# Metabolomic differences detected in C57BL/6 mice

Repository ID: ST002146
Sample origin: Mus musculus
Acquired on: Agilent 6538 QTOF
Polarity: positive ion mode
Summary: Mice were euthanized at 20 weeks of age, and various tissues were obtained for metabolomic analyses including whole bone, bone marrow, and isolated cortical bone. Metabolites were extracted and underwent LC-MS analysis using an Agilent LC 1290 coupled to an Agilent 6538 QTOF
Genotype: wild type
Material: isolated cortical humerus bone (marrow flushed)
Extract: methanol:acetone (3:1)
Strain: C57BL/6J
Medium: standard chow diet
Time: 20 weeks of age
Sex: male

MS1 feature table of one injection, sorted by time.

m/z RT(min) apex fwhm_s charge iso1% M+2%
161.977 14.62 1.2e3 35 - - -
353.263 14.64 2.0e3 27 - - -
305.154 14.64 1.7e3 25 - - -
425.210 14.64 1.3e3 46 - - -
324.886 14.64 1.1e3 11 - - -
132.899 14.69 1.3e3 33 - - -
218.915 14.71 1.2e3 57 - - -
138.101 14.74 6.3e3 30 1 17 -
109.099 14.74 1.7e3 10 - - -
148.110 14.74 1.3e3 34 - - -
305.148 14.76 1.4e3 7 - - -
126.965 14.78 1.4e3 14 - - -
120.968 14.80 2.4e3 34 - - -
109.073 14.83 1.5e3 18 - - -
285.276 14.83 1.5e3 25 - - -
121.083 14.83 1.2e3 12 - - -
137.962 14.85 2.3e3 86 - - -
220.932 14.85 1.3e3 19 - - -
305.154 14.89 1.4e3 18 - - -
111.943 14.89 1.3e3 15 - - -
102.127 14.92 1.1e3 5 - - -
112.046 14.96 1.4e3 19 - - -
217.103 14.99 3.5e3 31 - - -
137.106 14.99 2.7e3 11 - - -
285.271 14.99 1.9e3 22 - - -
158.959 14.99 1.2e3 11 - - -
137.102 15.01 1.9e3 12 - - -
245.095 15.03 1.3e3 16 - - -
110.067 15.05 2.0e3 5 - - -
114.088 15.05 1.5e3 22 - - -
116.928 15.05 1.4e3 61 - - -
176.926 15.05 1.1e3 23 - - -
158.972 15.10 1.9e3 11 - - -
111.940 15.10 1.6e3 25 - - -
162.123 15.10 1.4e3 31 - - -
353.256 15.12 1.6e3 16 - - -
116.973 15.12 1.4e3 16 - - -
288.918 15.19 1.8e3 26 - - -
198.909 15.19 1.6e3 78 - - -
166.128 15.19 1.3e3 18 - - -
126.961 15.21 1.9e3 20 - - -
114.951 15.21 1.8e3 16 - - -
102.053 15.21 1.1e3 12 - - -
138.101 15.26 5.6e3 11 - - -
152.115 15.26 1.6e3 50 - - -
109.099 15.26 1.2e3 45 - - -
297.164 15.28 1.2e3 82 - - -
138.994 15.33 1.9e3 20 - - -
125.984 15.33 1.7e3 14 - - -
111.943 15.35 1.7e3 26 - - -
112.109 15.35 1.4e3 15 - - -
99.998 15.37 1.4e3 8 - - -
143.995 15.37 1.3e3 10 - - -
148.110 15.37 1.3e3 15 - - -
116.973 15.39 1.3e3 8 - - -
123.962 15.42 3.1e3 12 - - -
220.932 15.42 1.7e3 23 - - -
285.271 15.44 2.1e3 10 - - -
137.106 15.46 2.2e3 12 - - -
285.276 15.51 1.7e3 20 - - -
161.981 15.51 1.2e3 12 - - -
173.076 15.53 1.2e3 8 - - -
305.154 15.55 1.9e3 12 - - -
301.134 15.55 1.7e3 49 - - -
114.951 15.58 2.3e3 10 - - -
158.972 15.60 1.6e3 26 - - -
240.953 15.60 1.2e3 56 - - -
217.103 15.67 3.3e3 12 - - -
262.918 15.67 1.2e3 14 - - -
138.097 15.69 6.3e3 48 - - -
123.962 15.73 2.4e3 8 - - -
110.067 15.73 1.9e3 50 - - -
116.106 15.73 1.2e3 14 - - -
102.951 15.76 1.7e3 54 - - -
158.976 15.76 1.2e3 12 - - -
120.968 15.78 2.4e3 33 - - -
105.068 15.78 1.3e3 14 - - -
148.110 15.80 1.6e3 16 - - -
195.909 15.80 1.2e3 63 - - -
285.271 15.83 2.2e3 64 - - -
231.905 15.83 1.9e3 27 - - -
162.916 15.83 1.4e3 53 - - -
282.902 15.83 1.1e3 16 - - -
217.097 15.85 3.7e3 27 - - -
138.994 15.87 1.6e3 14 - - -
201.883 15.87 1.2e3 25 - - -
240.953 15.89 1.3e3 10 - - -
301.140 15.89 1.2e3 14 - - -
285.276 15.92 1.6e3 8 - - -
110.941 15.92 1.4e3 16 - - -
114.955 15.94 1.7e3 41 - - -
112.109 15.94 1.2e3 12 - - -
158.972 15.96 1.7e3 12 - - -
215.083 15.96 1.2e3 23 - - -
256.902 15.98 1.2e3 19 - - -
138.097 16.01 5.7e3 19 - - -
226.173 16.01 1.4e3 18 - - -
141.957 16.03 2.0e3 27 - - -
102.937 16.14 1.4e3 22 - - -
212.140 16.19 1.5e3 45 - - -
